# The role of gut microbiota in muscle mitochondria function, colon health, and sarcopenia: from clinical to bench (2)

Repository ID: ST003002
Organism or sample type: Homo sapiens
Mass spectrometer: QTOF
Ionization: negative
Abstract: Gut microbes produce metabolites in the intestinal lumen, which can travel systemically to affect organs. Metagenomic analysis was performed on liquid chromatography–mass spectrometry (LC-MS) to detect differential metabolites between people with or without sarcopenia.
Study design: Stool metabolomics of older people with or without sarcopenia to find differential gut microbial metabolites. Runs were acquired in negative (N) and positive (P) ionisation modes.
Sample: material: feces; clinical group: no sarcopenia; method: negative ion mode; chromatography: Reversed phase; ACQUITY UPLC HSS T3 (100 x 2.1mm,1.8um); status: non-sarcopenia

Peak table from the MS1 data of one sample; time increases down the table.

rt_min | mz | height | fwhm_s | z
2.94 | 181.014 | 4.3e2 | 8 | -
2.94 | 981.016 | 4.0e2 | 83 | -
2.94 | 193.815 | 2.7e2 | 6 | -
2.95 | 269.081 | 5.6e2 | 5 | -
2.95 | 393.893 | 3.0e2 | 9 | -
2.95 | 359.077 | 8.0e2 | 6 | -
2.95 | 149.061 | 4.3e2 | 3 | -
2.95 | 239.129 | 3.8e2 | 2 | -
2.95 | 357.062 | 2.7e2 | 6 | -
2.95 | 383.089 | 2.7e2 | 3 | -
2.96 | 267.066 | 8.9e2 | 7 | -
2.96 | 313.071 | 6.4e2 | 6 | -
2.96 | 211.061 | 5.3e2 | 3 | -
2.96 | 151.040 | 3.7e2 | 3 | -
2.96 | 197.903 | 3.3e2 | 7 | -
2.97 | 219.798 | 2.8e2 | 5 | -
2.97 | 137.061 | 2.8e2 | 2 | -
2.97 | 241.108 | 2.5e2 | 2 | -
2.98 | 311.056 | 1.2e3 | 5 | -
2.99 | 162.807 | 2.9e2 | 3 | -
3.00 | 291.936 | 1.3e3 | 3 | -
3.00 | 165.056 | 9.3e2 | 3 | -
3.00 | 293.933 | 8.0e2 | 3 | -
3.00 | 285.040 | 3.8e2 | 9 | -
3.00 | 247.028 | 3.5e2 | 2 | -
3.01 | 514.891 | 3.0e2 | 7 | -
3.02 | 353.034 | 4.0e2 | 2 | -
3.03 | 347.917 | 8.1e2 | 3 | -
3.03 | 303.032 | 6.7e2 | 3 | -
3.03 | 265.083 | 4.8e2 | 2 | -
3.03 | 410.109 | 4.5e2 | 11 | -
3.03 | 243.896 | 3.8e2 | 15 | -
3.03 | 403.934 | 3.2e2 | 2 | -
3.03 | 347.023 | 3.1e2 | 3 | -
3.04 | 268.059 | 8.4e2 | 4 | -
3.04 | 80.966 | 7.1e2 | 3 | -
3.04 | 225.113 | 6.2e2 | 2 | -
3.04 | 318.062 | 5.9e2 | 4 | -
3.05 | 82.071 | 5.2e2 | 3 | -
3.05 | 203.093 | 5.1e2 | 2 | -
3.05 | 241.041 | 5.1e2 | 3 | -
3.05 | 315.088 | 4.1e2 | 9 | -
3.05 | 281.066 | 7.6e2 | 2 | -
3.06 | 305.914 | 8.8e2 | 3 | -
3.06 | 283.119 | 7.1e2 | 3 | -
3.06 | 343.888 | 6.3e2 | 2 | -
3.06 | 137.061 | 5.6e2 | 3 | -
3.06 | 193.051 | 4.3e2 | 3 | -
3.06 | 179.035 | 3.7e2 | 6 | -
3.06 | 193.815 | 3.6e2 | 3 | -
3.07 | 255.087 | 8.8e2 | 3 | -
3.07 | 363.119 | 5.5e2 | 3 | -
3.07 | 307.912 | 5.4e2 | 2 | -
3.07 | 115.077 | 4.3e2 | 2 | -
3.07 | 155.072 | 3.2e2 | 2 | -
3.08 | 209.046 | 6.9e2 | 3 | -
3.08 | 169.049 | 4.3e2 | 3 | -
3.08 | 408.093 | 3.2e2 | 14 | -
3.09 | 245.034 | 8.7e2 | 3 | -
3.09 | 273.124 | 5.7e2 | 2 | -
3.09 | 248.008 | 3.3e2 | 2 | -
3.10 | 385.113 | 7.1e2 | 13 | -
3.10 | 413.091 | 3.8e2 | 2 | -
3.11 | 235.891 | 1.0e3 | 4 | -
3.11 | 108.022 | 9.9e2 | 4 | -
3.11 | 107.051 | 8.1e2 | 3 | -
3.11 | 187.098 | 5.1e2 | 17 | -
3.12 | 313.878 | 6.0e2 | 2 | -
3.12 | 311.881 | 5.8e2 | 3 | -
3.12 | 117.020 | 3.2e2 | 4 | -
3.13 | 397.185 | 6.3e2 | 3 | -
3.13 | 255.936 | 5.6e2 | 2 | -
3.13 | 410.109 | 5.4e2 | 4 | -
3.13 | 201.077 | 3.3e2 | 5 | -
3.13 | 955.968 | 3.2e2 | 22 | -
3.14 | 281.139 | 1.3e3 | 2 | -
3.14 | 529.154 | 5.2e2 | 11 | -
3.14 | 257.933 | 4.2e2 | 3 | -
3.15 | 239.093 | 6.1e2 | 3 | -
3.15 | 365.081 | 6.1e2 | 6 | -
3.16 | 741.222 | 1.2e3 | 3 | -
3.17 | 804.217 | 1.4e3 | 3 | -
3.17 | 433.113 | 9.0e2 | 3 | -
3.17 | 779.198 | 6.3e2 | 3 | -
3.17 | 319.083 | 3.6e2 | 2 | -
3.17 | 839.188 | 3.6e2 | 2 | -
3.17 | 393.893 | 3.5e2 | 16 | -
3.18 | 143.071 | 1.2e3 | 45 | -
3.18 | 217.108 | 3.1e2 | 2 | -
3.19 | 195.067 | 7.6e2 | 3 | -
3.19 | 197.903 | 3.6e2 | 9 | -
3.20 | 311.116 | 9.5e2 | 3 | -
3.20 | 220.061 | 6.3e2 | 4 | -
3.20 | 203.832 | 4.0e2 | 28 | -
3.20 | 427.069 | 2.9e2 | 5 | -
3.21 | 429.084 | 4.1e2 | 2 | -
3.21 | 367.095 | 4.0e2 | 3 | -
3.22 | 179.035 | 6.1e2 | 8 | -
3.22 | 331.118 | 5.7e2 | 5 | -
3.22 | 315.087 | 5.6e2 | 6 | -
3.22 | 394.113 | 4.6e2 | 3 | -
3.22 | 193.816 | 3.6e2 | 5 | -
3.23 | 361.093 | 7.3e2 | 4 | -
3.23 | 165.056 | 6.7e2 | 4 | -
3.23 | 359.077 | 5.8e2 | 13 | -
3.23 | 357.061 | 4.0e2 | 9 | -
3.23 | 393.153 | 3.1e2 | 3 | -
3.24 | 254.103 | 6.2e2 | 2 | -
3.24 | 625.174 | 5.7e2 | 2 | -
3.24 | 269.082 | 3.3e2 | 6 | -
3.24 | 80.966 | 3.2e2 | 5 | -
3.24 | 266.994 | 2.9e2 | 2 | -
3.25 | 410.034 | 1.1e3 | 2 | -
3.25 | 231.069 | 1.0e3 | 4 | -
3.25 | 313.071 | 6.8e2 | 6 | -
3.25 | 405.119 | 4.4e2 | 2 | -
3.25 | 552.200 | 3.9e2 | 4 | -
3.25 | 145.862 | 3.6e2 | 24 | -
3.25 | 370.146 | 2.6e2 | 2 | -
3.25 | 412.032 | 7.8e2 | 2 | -
3.25 | 295.129 | 6.6e2 | 3 | -
3.25 | 450.006 | 6.2e2 | 2 | -
3.25 | 431.101 | 3.4e2 | 2 | -
3.26 | 309.101 | 1.3e3 | 35 | -
3.26 | 396.129 | 9.9e2 | 3 | -
3.26 | 369.110 | 7.0e2 | 2 | -
3.26 | 167.035 | 4.2e2 | 2 | -
3.27 | 201.888 | 3.5e2 | 14 | -
3.28 | 203.093 | 8.5e2 | 2 | -
3.29 | 135.045 | 1.0e3 | 3 | -
3.29 | 281.067 | 5.2e2 | 7 | -
3.29 | 983.989 | 2.8e2 | 8 | -
3.29 | 185.082 | 2.7e2 | 3 | -
3.30 | 220.846 | 4.4e2 | 46 | -
3.30 | 629.265 | 4.0e2 | 4 | -
3.30 | 166.865 | 3.0e2 | 4 | -
3.31 | 275.092 | 1.3e3 | 2 | -
3.31 | 349.129 | 1.1e3 | 3 | -
3.31 | 319.132 | 9.2e2 | 2 | -
3.31 | 412.124 | 6.6e2 | 3 | -
3.31 | 338.087 | 6.3e2 | 3 | -
3.31 | 429.944 | 5.8e2 | 3 | -
3.31 | 277.122 | 5.6e2 | 3 | -
3.31 | 195.067 | 4.8e2 | 3 | -
3.32 | 431.940 | 5.5e2 | 2 | -
3.32 | 410.108 | 5.4e2 | 4 | -
3.32 | 357.106 | 5.2e2 | 2 | -
3.33 | 347.113 | 7.7e2 | 4 | -
3.33 | 406.003 | 4.9e2 | 2 | -
3.34 | 441.979 | 8.3e2 | 3 | -
3.34 | 317.116 | 7.4e2 | 3 | -
3.34 | 443.977 | 7.0e2 | 3 | -
3.34 | 207.066 | 5.1e2 | 3 | -
3.34 | 451.185 | 3.0e2 | 3 | -
3.34 | 227.129 | 2.9e2 | 2 | -
3.34 | 215.092 | 2.7e2 | 4 | -
3.35 | 280.119 | 4.1e2 | 2 | -
3.35 | 225.075 | 4.1e2 | 5 | -
3.35 | 307.085 | 5.4e2 | 3 | -
3.35 | 159.066 | 4.9e2 | 3 | -
3.35 | 233.043 | 3.9e2 | 3 | -
3.36 | 106.043 | 1.0e3 | 3 | -
3.36 | 315.875 | 9.4e2 | 3 | -
3.36 | 151.040 | 9.2e2 | 3 | -
3.36 | 295.085 | 6.5e2 | 3 | -
3.36 | 371.892 | 5.5e2 | 2 | -
3.36 | 270.989 | 5.5e2 | 2 | -
3.36 | 236.018 | 4.1e2 | 2 | -
3.36 | 335.925 | 4.0e2 | 2 | -
3.36 | 83.051 | 3.4e2 | 3 | -
3.37 | 152.036 | 8.4e2 | 2 | -
3.37 | 257.130 | 5.4e2 | 3 | -
3.37 | 111.045 | 4.4e2 | 3 | -
3.37 | 206.082 | 4.3e2 | 2 | -
3.39 | 223.061 | 9.2e2 | 3 | -
3.39 | 203.129 | 8.8e2 | 4 | -
3.39 | 221.046 | 6.0e2 | 3 | -
3.39 | 429.085 | 2.9e2 | 3 | -
3.40 | 362.145 | 1.1e3 | 3 | -
3.40 | 199.098 | 5.2e2 | 23 | -
3.40 | 583.239 | 3.3e2 | 3 | -
3.40 | 201.889 | 3.2e2 | 5 | -
3.40 | 239.095 | 1.1e3 | 3 | -
3.40 | 335.125 | 5.9e2 | 3 | -
3.40 | 245.048 | 5.5e2 | 5 | -
3.40 | 172.098 | 4.6e2 | 3 | -
3.41 | 173.082 | 3.4e2 | 16 | -
3.43 | 771.231 | 5.7e2 | 2 | -
3.43 | 807.209 | 5.4e2 | 2 | -
3.43 | 165.913 | 3.8e2 | 12 | -
3.43 | 393.893 | 3.2e2 | 12 | -
3.43 | 198.907 | 3.0e2 | 6 | -
3.44 | 131.071 | 1.1e3 | 4 | -
3.44 | 408.093 | 6.4e2 | 5 | -
3.44 | 367.095 | 3.9e2 | 4 | -
3.44 | 331.083 | 6.2e2 | 4 | -
3.44 | 287.093 | 4.4e2 | 2 | -
3.44 | 333.097 | 3.9e2 | 3 | -
3.45 | 230.140 | 6.8e2 | 2 | -
3.45 | 222.952 | 6.0e2 | 51 | -
3.45 | 343.081 | 5.8e2 | 7 | -
3.46 | 267.087 | 7.3e2 | 3 | -
3.46 | 311.056 | 4.4e2 | 14 | -
3.46 | 373.092 | 3.3e2 | 2 | -
3.46 | 185.082 | 2.7e2 | 4 | -
3.47 | 391.153 | 6.5e2 | 2 | -
3.47 | 329.103 | 4.4e2 | 6 | -
3.47 | 269.049 | 3.9e2 | 3 | -
3.48 | 225.077 | 4.9e2 | 2 | -
3.49 | 333.134 | 1.2e3 | 4 | -
3.49 | 396.128 | 7.5e2 | 3 | -
3.49 | 271.064 | 5.0e2 | 2 | -
3.49 | 243.896 | 4.1e2 | 16 | -
3.49 | 359.077 | 3.9e2 | 7 | -
3.50 | 544.243 | 1.3e3 | 3 | 1
3.50 | 361.093 | 9.4e2 | 4 | -
3.50 | 301.107 | 5.3e2 | 7 | -
3.50 | 127.077 | 4.0e2 | 6 | -
3.50 | 357.061 | 3.8e2 | 11 | -
3.50 | 172.098 | 3.5e2 | 2 | -
3.51 | 313.071 | 1.2e3 | 5 | -
3.51 | 269.082 | 7.8e2 | 7 | -
3.51 | 523.216 | 5.7e2 | 2 | -
3.51 | 181.050 | 5.0e2 | 3 | -
3.51 | 373.176 | 4.3e2 | 2 | -
3.51 | 166.866 | 2.9e2 | 4 | -
3.52 | 371.218 | 5.4e2 | 3 | -
3.52 | 171.102 | 3.0e2 | 2 | -
3.53 | 144.045 | 3.8e2 | 2 | -
3.54 | 201.113 | 6.5e2 | 25 | -
3.54 | 80.965 | 3.0e2 | 6 | -
3.54 | 983.990 | 2.9e2 | 6 | -
3.54 | 97.961 | 2.7e2 | 6 | -
3.54 | 541.183 | 1.3e3 | 3 | 1
3.54 | 347.113 | 9.8e2 | 3 | -
3.54 | 603.174 | 7.3e2 | 2 | -
3.54 | 232.059 | 5.8e2 | 6 | -
3.54 | 171.066 | 4.2e2 | 4 | -
3.55 | 201.888 | 3.1e2 | 5 | -
3.56 | 206.082 | 6.4e2 | 2 | -
3.56 | 225.112 | 6.0e2 | 4 | -
3.56 | 229.145 | 5.7e2 | 3 | -
3.56 | 243.898 | 3.6e2 | 4 | -
3.56 | 239.093 | 3.3e2 | 3 | -
3.57 | 427.105 | 5.6e2 | 3 | -
3.57 | 411.074 | 5.4e2 | 18 | -
3.57 | 141.017 | 4.3e2 | 64 | -
3.58 | 321.904 | 6.7e2 | 7 | -
3.58 | 417.129 | 4.5e2 | 2 | -
3.58 | 319.908 | 4.0e2 | 2 | -
3.59 | 285.170 | 6.6e2 | 4 | -
3.59 | 313.091 | 1.3e3 | 3 | -
3.59 | 444.186 | 8.6e2 | 3 | -
3.59 | 285.928 | 8.2e2 | 13 | -
3.59 | 197.903 | 3.7e2 | 24 | -
3.60 | 417.167 | 4.8e2 | 3 | -
3.60 | 323.901 | 3.7e2 | 5 | -
3.61 | 857.233 | 7.3e2 | 2 | -
3.62 | 269.952 | 5.3e2 | 20 | -
3.62 | 983.988 | 2.8e2 | 9 | -
3.63 | 361.138 | 5.8e2 | 2 | -
3.63 | 166.865 | 2.6e2 | 4 | -
3.64 | 595.165 | 1.3e3 | 3 | 1
3.64 | 658.161 | 5.7e2 | 2 | -
3.64 | 631.141 | 5.2e2 | 2 | -
3.64 | 271.949 | 2.9e2 | 4 | -
3.64 | 333.098 | 1.1e3 | 3 | -
3.64 | 217.108 | 6.0e2 | 5 | -
3.64 | 287.925 | 4.9e2 | 22 | -
3.65 | 331.082 | 5.6e2 | 2 | -
3.65 | 223.064 | 5.1e2 | 5 | -
3.65 | 207.066 | 4.4e2 | 2 | -
3.65 | 343.082 | 3.3e2 | 12 | -
3.66 | 243.124 | 1.2e3 | 3 | -
3.66 | 119.037 | 4.5e2 | 36 | -
3.66 | 181.051 | 4.1e2 | 2 | -
3.66 | 307.930 | 3.7e2 | 2 | -
3.66 | 250.033 | 3.4e2 | 2 | -
3.66 | 299.093 | 3.2e2 | 2 | -
3.66 | 136.076 | 2.7e2 | 3 | -
3.67 | 329.102 | 1.0e3 | 4 | -
3.67 | 455.982 | 6.9e2 | 3 | -
3.67 | 385.908 | 5.5e2 | 2 | -
3.67 | 247.059 | 5.4e2 | 3 | -
3.67 | 210.041 | 5.4e2 | 3 | -
3.67 | 475.087 | 4.9e2 | 7 | -
3.67 | 223.014 | 4.7e2 | 3 | -
3.67 | 323.902 | 3.9e2 | 4 | -
3.67 | 457.980 | 3.7e2 | 2 | -
3.67 | 285.004 | 3.4e2 | 2 | -
3.68 | 329.890 | 8.3e2 | 3 | -
3.68 | 321.145 | 6.6e2 | 3 | -
3.68 | 396.128 | 6.5e2 | 3 | -
3.69 | 394.114 | 1.3e3 | 4 | -
3.69 | 392.098 | 6.4e2 | 5 | -
3.69 | 384.934 | 3.8e2 | 100 | -
3.69 | 491.227 | 3.2e2 | 2 | -
3.69 | 323.081 | 4.5e2 | 4 | -
3.69 | 409.057 | 2.6e2 | 4 | -
3.70 | 319.083 | 4.2e2 | 2 | -
3.70 | 473.071 | 4.2e2 | 3 | -
3.70 | 181.086 | 3.9e2 | 2 | -
3.71 | 323.160 | 8.0e2 | 6 | -
3.71 | 271.949 | 3.7e2 | 6 | -
3.72 | 99.082 | 7.7e2 | 26 | -
3.72 | 267.124 | 5.7e2 | 5 | -
3.72 | 203.129 | 2.9e2 | 4 | -
3.73 | 159.066 | 1.3e3 | 2 | -
3.73 | 117.020 | 3.3e2 | 42 | -
3.73 | 189.858 | 3.1e2 | 13 | -
3.74 | 219.978 | 1.2e3 | 53 | -
3.74 | 229.108 | 3.6e2 | 4 | -
3.74 | 431.098 | 6.9e2 | 4 | -
3.74 | 201.834 | 6.7e2 | 33 | -
3.74 | 197.767 | 4.4e2 | 5 | -
3.74 | 217.851 | 3.9e2 | 17 | -
3.75 | 327.086 | 3.4e2 | 4 | -
3.75 | 166.866 | 3.0e2 | 12 | -
3.76 | 183.103 | 7.7e2 | 2 | -
3.76 | 206.082 | 7.3e2 | 2 | -
3.76 | 468.245 | 7.2e2 | 2 | -
3.76 | 285.040 | 6.9e2 | 12 | -
3.76 | 261.134 | 4.6e2 | 2 | -
3.76 | 351.148 | 4.0e2 | 3 | -
3.77 | 259.816 | 1.2e3 | 52 | -
3.77 | 400.037 | 1.0e3 | 3 | -
3.77 | 309.134 | 8.3e2 | 5 | -
3.77 | 111.082 | 5.3e2 | 3 | -
3.77 | 374.145 | 5.2e2 | 3 | -
3.77 | 436.013 | 5.2e2 | 2 | -
3.77 | 333.133 | 4.4e2 | 2 | -
3.78 | 372.129 | 5.7e2 | 2 | -
3.78 | 161.061 | 3.3e2 | 2 | -
3.79 | 542.295 | 1.2e3 | 3 | -
3.79 | 59.015 | 6.7e2 | 41 | -
3.79 | 201.888 | 3.3e2 | 10 | -
3.79 | 515.277 | 1.2e3 | 3 | -
3.79 | 179.035 | 6.3e2 | 5 | -
3.79 | 410.145 | 5.5e2 | 2 | -
3.79 | 269.081 | 5.2e2 | 8 | -
3.80 | 347.150 | 1.1e3 | 3 | -
3.80 | 363.065 | 4.3e2 | 2 | -
3.80 | 396.123 | 4.2e2 | 3 | -
3.80 | 243.896 | 4.0e2 | 10 | -
3.80 | 219.124 | 3.1e2 | 9 | -
3.80 | 133.031 | 3.1e2 | 2 | -
3.80 | 145.862 | 2.9e2 | 6 | -
3.80 | 393.892 | 2.9e2 | 4 | -
3.81 | 315.087 | 1.0e3 | 9 | -
3.81 | 198.907 | 3.5e2 | 10 | -
3.81 | 359.077 | 3.5e2 | 7 | -
3.82 | 157.087 | 9.9e2 | 23 | -
3.82 | 707.180 | 9.7e2 | 3 | -
3.82 | 209.949 | 8.3e2 | 22 | -
3.83 | 195.933 | 5.8e2 | 33 | -
3.83 | 505.210 | 4.7e2 | 5 | -
3.83 | 256.821 | 3.2e2 | 3 | -
3.83 | 350.051 | 2.8e2 | 4 | -
3.84 | 192.958 | 6.7e2 | 32 | -
3.84 | 223.841 | 6.0e2 | 50 | -
3.84 | 541.336 | 5.7e2 | 3 | -
3.84 | 197.903 | 4.4e2 | 12 | -
3.84 | 299.093 | 2.8e2 | 2 | -
3.84 | 363.942 | 2.5e2 | 5 | -
3.84 | 544.310 | 5.1e2 | 2 | -
3.84 | 517.292 | 4.2e2 | 2 | -
3.84 | 225.112 | 3.3e2 | 5 | -
3.85 | 283.155 | 1.1e3 | 3 | -
3.85 | 146.966 | 9.1e2 | 161 | -
3.85 | 203.832 | 4.3e2 | 35 | -
3.86 | 195.067 | 1.3e3 | 3 | -
3.86 | 361.128 | 1.2e3 | 3 | -
3.86 | 218.086 | 4.7e2 | 2 | -
3.86 | 311.056 | 4.5e2 | 17 | -
3.86 | 413.091 | 2.9e2 | 3 | -
3.87 | 361.222 | 1.3e3 | 5 | -
3.87 | 209.082 | 7.2e2 | 2 | -
3.87 | 133.030 | 6.8e2 | 3 | -
3.87 | 785.155 | 4.7e2 | 5 | -
3.87 | 273.135 | 4.6e2 | 4 | -
3.88 | 361.094 | 7.9e2 | 4 | -
3.88 | 177.019 | 7.5e2 | 3 | -
3.88 | 463.159 | 5.5e2 | 3 | -
3.88 | 203.129 | 4.2e2 | 4 | -
3.89 | 303.087 | 6.4e2 | 2 | -
3.89 | 181.050 | 6.0e2 | 4 | -
3.89 | 387.905 | 2.9e2 | 4 | -
3.89 | 287.056 | 1.0e3 | 9 | -
3.89 | 233.092 | 9.0e2 | 2 | -
3.89 | 398.022 | 8.0e2 | 6 | -
3.89 | 370.114 | 6.6e2 | 4 | -
3.89 | 323.044 | 4.2e2 | 2 | -
3.89 | 372.129 | 3.9e2 | 5 | -
3.89 | 231.123 | 3.5e2 | 2 | -
3.89 | 345.062 | 3.4e2 | 3 | -
3.90 | 289.070 | 7.3e2 | 4 | -
3.90 | 394.113 | 6.0e2 | 4 | -
3.90 | 385.908 | 5.0e2 | 7 | -
3.90 | 345.134 | 4.2e2 | 2 | -
3.90 | 955.968 | 3.4e2 | 34 | -
